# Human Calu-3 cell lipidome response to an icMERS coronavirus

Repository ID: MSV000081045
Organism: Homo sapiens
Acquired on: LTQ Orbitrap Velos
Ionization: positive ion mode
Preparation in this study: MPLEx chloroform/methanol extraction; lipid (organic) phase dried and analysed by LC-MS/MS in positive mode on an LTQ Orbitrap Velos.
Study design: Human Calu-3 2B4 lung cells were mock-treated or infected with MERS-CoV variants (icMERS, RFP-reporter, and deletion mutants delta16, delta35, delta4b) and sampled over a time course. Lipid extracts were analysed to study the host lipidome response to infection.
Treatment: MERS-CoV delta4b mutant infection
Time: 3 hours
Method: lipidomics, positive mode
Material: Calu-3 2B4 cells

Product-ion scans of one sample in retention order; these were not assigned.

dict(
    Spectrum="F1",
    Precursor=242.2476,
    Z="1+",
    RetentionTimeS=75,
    mzs=[71.0869,82.1100,88.0838,119.0194,135.1498,140.0631,160.0864,162.9976,169.1811,183.1918,197.0912,197.9767,201.9778,214.2382,215.0236,219.0119,224.2560,225.2680],
    intensities=[8,5,9,20,6,7,4,7,11,6,20,18,6,25,8,7,65,100]
)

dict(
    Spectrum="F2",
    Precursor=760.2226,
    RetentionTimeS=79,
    mzs=[281.0220,283.0063,295.1411,301.2232,359.9813,371.1982,417.1342,429.1465,430.2001,503.1806,504.3635,505.1257,575.7020,606.7920,673.4449,724.7165,742.6716,743.4999],
    intensities=[63,14,11,19,16,13,15,19,35,34,30,100,21,14,11,12,14,12]
)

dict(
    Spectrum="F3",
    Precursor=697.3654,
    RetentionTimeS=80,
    mzs=[305.3749,313.0648,323.3383,339.9829,450.1898,532.9965,557.2520,578.7119,590.9461,599.6074,610.1223,613.1624,653.9099,656.9647,671.0948,676.0853,679.4277,680.3807],
    intensities=[30,29,45,20,14,38,17,23,18,21,17,20,10,32,42,46,100,44]
)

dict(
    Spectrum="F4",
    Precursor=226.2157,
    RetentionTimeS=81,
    mzs=[84.0127,106.0849,127.1049,128.8363,132.9890,135.0528,139.1062,162.2001,167.0686,168.1674,168.9453,186.0997,190.1402,191.1996,193.1020,198.0517,208.0743,209.1587],
    intensities=[4,4,5,8,4,5,4,2,17,3,6,3,5,46,2,3,44,100]
)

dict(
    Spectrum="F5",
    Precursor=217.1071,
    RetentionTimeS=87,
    mzs=[60.0624,81.0272,85.1049,105.0799,129.0008,147.1607,155.1338,156.0898,158.0034,173.0611,175.1725,189.2392,199.1241,217.1077],
    intensities=[4,3,3,3,2,4,81,6,18,88,3,9,100,29]
)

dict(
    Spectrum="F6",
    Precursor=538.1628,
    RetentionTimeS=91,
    mzs=[128.8273,256.7883,283.0901,299.1965,350.2793,407.7996,417.0518,424.3809,452.8610,473.8630,493.9151,504.1748,505.1986,511.9229,519.1898,520.1916,521.1852,530.1862],
    intensities=[3,3,13,3,2,3,3,3,3,6,5,4,24,4,3,30,100,6]
)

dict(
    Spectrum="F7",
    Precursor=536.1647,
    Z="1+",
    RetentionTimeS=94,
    mzs=[96.0322,96.9541,147.0652,149.0449,171.1156,174.0584,221.0852,223.0635,281.0510,299.0616,341.0143,344.9768,359.0285,402.7306,407.2681,415.0363],
    intensities=[6,6,13,40,6,7,12,14,100,60,7,17,7,6,6,36]
)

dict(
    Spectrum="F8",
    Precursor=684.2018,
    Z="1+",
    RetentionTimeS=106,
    mzs=[221.0852,267.1401,341.1251,355.1874,358.9781,367.1924,428.4356,429.2081,429.9683,445.2505,620.8281,647.4423,666.8913],
    intensities=[5,3,17,19,4,2,5,100,2,4,3,5,4]
)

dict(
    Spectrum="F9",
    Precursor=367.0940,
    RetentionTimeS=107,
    mzs=[109.0846,175.1451,199.1270,201.1312,206.8457,222.1858,267.2024,279.3344,282.0824,285.1701,304.1912,305.0018,309.0234,323.0875,325.1239,331.3208,340.1216,349.1774],
    intensities=[3,5,5,6,7,6,3,4,4,5,6,5,100,8,14,7,36,46]
)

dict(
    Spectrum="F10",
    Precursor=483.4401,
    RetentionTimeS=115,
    mzs=[184.8122,293.1926,310.9687,334.3723,381.2578,385.1748,397.9578,399.0456,402.7585,422.9520,439.0598,440.0591,443.5240,452.2141,464.8291,466.0941,467.3765,474.2129],
    intensities=[14,23,14,16,15,17,12,36,12,13,33,16,13,14,100,86,23,10]
)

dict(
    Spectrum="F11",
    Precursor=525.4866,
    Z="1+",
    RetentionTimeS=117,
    mzs=[265.0595,270.2968,325.4031,339.1122,342.8517,392.1064,407.4079,435.8521,437.2694,440.9176,445.9199,451.4093,453.0265,481.7902,498.9819,507.1503,508.0147,517.4095],
    intensities=[20,17,20,19,13,15,23,24,19,19,20,15,15,14,16,100,71,14]
)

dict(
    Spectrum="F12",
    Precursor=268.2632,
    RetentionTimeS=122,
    mzs=[95.1096,97.0968,100.0040,110.9651,113.0831,137.0691,149.1578,157.1732,170.1586,184.1853,205.2391,209.1241,224.8859,233.2740,234.2159,250.2462,251.1971,252.2018],
    intensities=[5,3,8,7,8,4,7,4,4,9,5,6,4,62,7,21,100,19]
)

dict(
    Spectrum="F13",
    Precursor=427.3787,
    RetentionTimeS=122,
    mzs=[129.0545,141.0239,147.0779,185.1099,202.9764,269.2443,297.2884,306.8451,329.0802,366.8919,374.3456,383.0628,402.0827,409.1365,410.1253],
    intensities=[13,2,2,9,4,100,3,3,4,3,3,3,2,11,7]
)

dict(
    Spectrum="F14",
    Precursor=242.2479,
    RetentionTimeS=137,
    mzs=[98.0255,115.0238,150.1774,162.8905,169.1323,183.0623,185.0046,196.2214,197.8580,198.9216,199.9526,201.0035,201.9548,214.2622,215.9940,222.0083,224.1880,225.0798],
    intensities=[7,8,13,4,27,3,10,29,69,15,12,47,5,7,11,6,100,83]
)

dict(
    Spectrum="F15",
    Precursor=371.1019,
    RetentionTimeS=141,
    mzs=[128.8704,202.8403,241.0980,259.1394,264.9421,294.2074,327.0266,328.9982,353.2190,355.0130,371.1014],
    intensities=[7,3,8,20,3,2,5,2,15,100,13]
)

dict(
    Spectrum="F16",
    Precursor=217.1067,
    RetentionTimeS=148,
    mzs=[72.0566,89.0882,110.9636,114.0621,129.0935,130.1035,133.1036,149.0002,155.1024,156.1595,157.0154,157.8366,158.9117,171.0134,173.0415,175.1478,199.0197,200.0576],
    intensities=[2,2,3,4,6,2,2,6,60,5,10,7,3,4,100,4,81,6]
)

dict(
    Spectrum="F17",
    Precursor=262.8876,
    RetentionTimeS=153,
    mzs=[95.0850,109.1006,142.9383,164.9202,226.1605,245.2257,262.8878],
    intensities=[2,3,35,100,2,7,30]
)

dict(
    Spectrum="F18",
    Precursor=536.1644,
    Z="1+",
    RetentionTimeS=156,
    mzs=[109.9254,114.0866,147.0651,149.0446,221.0852,222.9043,250.7870,274.3112,281.0511,299.0616,317.2243,326.9664,341.0172,344.9735,374.0957,382.7101,415.0359,470.4518],
    intensities=[7,7,10,39,12,7,7,7,100,64,6,12,16,10,8,7,52,7]
)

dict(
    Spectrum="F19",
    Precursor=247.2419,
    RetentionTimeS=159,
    mzs=[81.0289,99.0762,107.0742,109.0965,120.8351,124.0323,135.0552,144.1580,151.0609,154.9929,165.0298,173.0391,177.1814,190.1386,203.2335,220.1788,229.2193,230.1981],
    intensities=[23,17,13,13,15,100,96,13,25,32,30,73,83,9,27,13,20,29]
)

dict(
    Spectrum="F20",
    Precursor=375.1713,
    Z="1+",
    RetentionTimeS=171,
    mzs=[263.0464,319.1089,375.1717],
    intensities=[46,100,59]
)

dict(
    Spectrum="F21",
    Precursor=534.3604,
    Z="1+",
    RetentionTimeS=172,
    mzs=[237.1303,319.0983,320.1100,321.1171,375.1721,376.1747,377.1776,407.6740,412.1896,416.1015,420.6564,432.2369,433.2400,488.2997,489.3029,534.3641],
    intensities=[2,3,3,4,17,75,93,2,2,2,2,47,100,6,48,9]
)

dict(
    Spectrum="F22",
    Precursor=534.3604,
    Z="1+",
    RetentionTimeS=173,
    mzs=[432.2782,433.2750,487.4829,488.3439,489.3164],
    intensities=[10,16,4,32,100]
)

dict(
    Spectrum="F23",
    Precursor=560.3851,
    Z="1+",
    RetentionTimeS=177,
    mzs=[274.1547,361.3580,393.7176,409.3064,431.3246,437.3693,443.3415,479.3095,487.2242,497.2573,500.6615,505.2072,514.3094,515.3580,525.2224,542.3528,543.4053,551.6786],
    intensities=[4,11,5,3,3,4,6,10,14,55,3,3,3,87,8,32,100,18]
)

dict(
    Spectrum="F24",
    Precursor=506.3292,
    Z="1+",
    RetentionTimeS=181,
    mzs=[319.1087,320.1122,321.1139,375.1712,376.1748,377.1776,387.1706,432.2373,433.2401,489.2986],
    intensities=[4,13,13,11,64,100,5,8,27,3]
)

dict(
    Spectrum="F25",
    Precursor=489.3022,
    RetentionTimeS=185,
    mzs=[320.1122,321.1148,375.1718,376.1750,377.1777,432.2372,433.2403,489.3026],
    intensities=[7,7,11,62,100,9,36,4]
)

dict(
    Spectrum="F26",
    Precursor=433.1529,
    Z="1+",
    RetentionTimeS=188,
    mzs=[215.0579,223.0325,244.8995,279.0384,320.9758,335.1570,376.2162,377.1114,378.0348,415.2648,416.2500],
    intensities=[5,5,7,13,19,4,14,100,6,10,30]
)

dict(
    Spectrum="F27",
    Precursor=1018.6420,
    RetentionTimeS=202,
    mzs=[264.2086,478.3442,509.3356,510.4724,527.4578,531.3098,532.3479,553.5389,632.5278,705.4858,746.5980,751.7789,800.4510,854.4398,855.5268,936.9667,959.0605,987.1373],
    intensities=[8,8,23,8,14,100,86,7,7,9,7,10,7,9,11,10,16,8]
)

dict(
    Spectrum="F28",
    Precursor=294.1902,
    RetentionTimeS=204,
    mzs=[123.0595,128.9259,156.1619,170.0734,184.1206,210.2444,213.0480,221.1696,224.2266,235.1488,236.1356,237.1840,238.1203,241.2360,259.1785,262.0447,276.2296,277.1954],
    intensities=[6,5,5,13,8,10,7,6,7,6,6,15,5,4,19,4,73,100]
)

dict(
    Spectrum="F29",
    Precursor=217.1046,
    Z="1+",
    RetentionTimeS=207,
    mzs=[85.0980,109.0738,111.0011,116.0176,123.1020,130.0150,134.1097,144.9424,154.9811,159.0500,160.0182,171.1900,173.1724,174.0839,175.1151,181.0537,199.0682,200.1065],
    intensities=[16,9,10,4,10,8,9,5,86,47,6,12,100,5,18,8,97,93]
)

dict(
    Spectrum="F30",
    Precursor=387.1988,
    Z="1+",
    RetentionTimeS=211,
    mzs=[139.0752,176.0558,183.1512,194.9625,248.0820,272.1845,297.2562,313.2865,324.2362,327.1710,329.3904,331.3057,334.2513,342.1703,343.0562,369.1711,370.2040,371.1253],
    intensities=[18,25,36,30,33,17,23,100,46,28,25,16,61,17,34,35,45,30]
)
